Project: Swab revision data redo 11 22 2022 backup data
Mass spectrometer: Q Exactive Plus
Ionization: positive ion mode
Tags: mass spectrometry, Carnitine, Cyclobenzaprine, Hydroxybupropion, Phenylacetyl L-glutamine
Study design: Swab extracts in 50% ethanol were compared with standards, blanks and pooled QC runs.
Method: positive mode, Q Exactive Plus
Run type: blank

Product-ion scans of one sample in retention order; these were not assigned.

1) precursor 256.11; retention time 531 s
++++ (>50%): 70.0656, 85.9831, 137.0235, 138.0267, 139.0865, 183.0910, 200.0785, 256.1085

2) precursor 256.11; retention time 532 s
++++ (>50%): 91.0544, 200.0788, 211.1435, 256.1102
+++ (15-50%): 75.1018, 83.0859, 86.0611, 98.0603, 126.8913, 228.0733, 239.1081

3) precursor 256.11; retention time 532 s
++++ (>50%): 57.0707, 90.8959, 92.9823, 189.9931, 200.0784, 211.1434

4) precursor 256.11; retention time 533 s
++++ (>50%): 138.0264, 200.0784
+++ (15-50%): 58.9310, 74.0877, 91.0551, 95.0862, 98.0604, 238.1061, 239.1475, 256.1095

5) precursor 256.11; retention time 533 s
++++ (>50%): 137.0228, 138.0275, 154.0846, 200.0788, 256.1083
+++ (15-50%): 101.9555, 115.9261

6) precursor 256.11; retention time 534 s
++++ (>50%): 57.0706, 182.0676, 200.0787, 256.1096
+++ (15-50%): 70.0656, 85.9228, 122.0589, 137.0239, 228.0733

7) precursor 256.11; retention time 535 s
++++ (>50%): 137.0241, 200.0784, 256.1094
+++ (15-50%): 69.0705, 72.0812, 138.0265, 154.0722, 157.0750, 175.0576, 182.0686, 228.2344

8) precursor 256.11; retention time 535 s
++++ (>50%): 200.0784, 256.1087
+++ (15-50%): 57.0708, 93.0185, 105.8917, 125.1327, 182.0687, 199.0756

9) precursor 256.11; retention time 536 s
++++ (>50%): 95.0858, 137.0226, 200.0784, 211.1445, 228.0735, 256.1097
+++ (15-50%): 55.0549, 105.0335, 203.2219

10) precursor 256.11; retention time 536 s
++++ (>50%): 67.0549, 69.0706, 81.0703, 95.0859, 200.0789, 256.1072
+++ (15-50%): 83.0858, 84.0812, 97.1013, 98.0607, 121.1014, 133.1017, 138.9779, 182.0684, 197.7788, 203.1802, 228.0741

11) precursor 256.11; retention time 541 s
++++ (>50%): 55.0550, 67.0549, 69.0704, 81.0703, 95.0859, 200.0787, 228.0748
+++ (15-50%): 70.0660, 83.0860, 84.0813, 89.0339, 113.0121, 137.0237, 182.0685, 256.1119

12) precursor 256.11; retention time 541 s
++++ (>50%): 67.0546, 69.0704, 81.0704, 95.0860, 109.1019, 137.0236, 200.0786, 211.1437, 256.1092
+++ (15-50%): 55.0549, 66.9069, 71.9635, 85.8958

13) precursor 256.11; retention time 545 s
++++ (>50%): 67.0548, 69.0706, 81.0704, 95.0859, 97.1015, 203.1803, 221.1896, 256.1090
+++ (15-50%): 55.0550, 71.0859, 83.0860, 92.0030, 121.1012, 123.1175, 135.1171, 200.0785, 211.1418

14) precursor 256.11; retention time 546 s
++++ (>50%): 81.0702, 95.0859, 97.1015, 200.0789
+++ (15-50%): 65.0151, 66.0532, 66.9153, 69.0703, 83.0859, 121.0650, 228.0742, 256.1073

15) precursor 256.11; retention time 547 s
++++ (>50%): 67.0549, 69.0704, 81.0705, 95.0859, 200.0788, 228.0731, 256.1096
+++ (15-50%): 72.0814, 84.9227, 85.0659, 97.1016, 109.1011, 121.1002, 137.0239, 211.1217, 211.1434, 238.1436

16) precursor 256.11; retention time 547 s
++++ (>50%): 69.0704, 71.0500, 81.0705, 95.0859, 200.0792, 256.1088
+++ (15-50%): 55.0551

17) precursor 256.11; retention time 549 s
++++ (>50%): 200.0789, 211.1457
+++ (15-50%): 98.0608, 133.9891, 198.9197, 203.0288

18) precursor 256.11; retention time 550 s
++++ (>50%): 200.0778, 256.1107
+++ (15-50%): 84.0813, 89.0599, 93.0705, 124.8390, 137.0231

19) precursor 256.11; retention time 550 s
++++ (>50%): 200.0789, 238.0566, 256.1089
+++ (15-50%): 154.0176, 169.1253, 172.1458, 193.2120, 243.8291

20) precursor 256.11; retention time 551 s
++++ (>50%): 67.0550, 91.0545, 200.0783, 223.0060, 239.1454
+++ (15-50%): 228.0737

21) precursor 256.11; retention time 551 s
++++ (>50%): 69.0708, 239.1484, 256.1092
+++ (15-50%): 81.0705, 98.0611, 138.0270, 200.0786, 238.1823

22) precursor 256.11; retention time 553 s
++++ (>50%): 200.0793, 256.1076
+++ (15-50%): 81.0701, 81.9917, 238.9930

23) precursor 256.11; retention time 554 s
++++ (>50%): 85.0610, 123.0261, 200.0783, 256.1086
+++ (15-50%): 57.0544, 86.0050, 198.9564, 249.2371

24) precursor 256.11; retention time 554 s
++++ (>50%): 200.0788, 256.1083
+++ (15-50%): 50.0575, 107.8941

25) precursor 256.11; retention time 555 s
++++ (>50%): 239.1505, 256.1094
+++ (15-50%): 61.9158, 69.0706, 86.0597, 98.0603, 200.0777

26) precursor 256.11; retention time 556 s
++++ (>50%): 89.0599, 105.0828, 123.8432, 137.0220, 211.1438, 256.1097

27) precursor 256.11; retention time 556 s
++++ (>50%): 69.0979, 84.0814, 145.1858, 200.0783, 251.2689, 256.1119

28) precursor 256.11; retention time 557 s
++++ (>50%): 200.0788, 256.1077
+++ (15-50%): 196.8481

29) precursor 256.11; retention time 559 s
++++ (>50%): 137.0236, 200.0782, 256.1105
+++ (15-50%): 73.0289, 84.0452, 87.9867, 89.0595, 113.0344, 135.0257, 221.8411

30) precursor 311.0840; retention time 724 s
++++ (>50%): 90.9770, 175.0342
+++ (15-50%): 106.9509, 174.9382, 174.9988
++ (4-15%): 242.8999, 242.9236, 243.0212
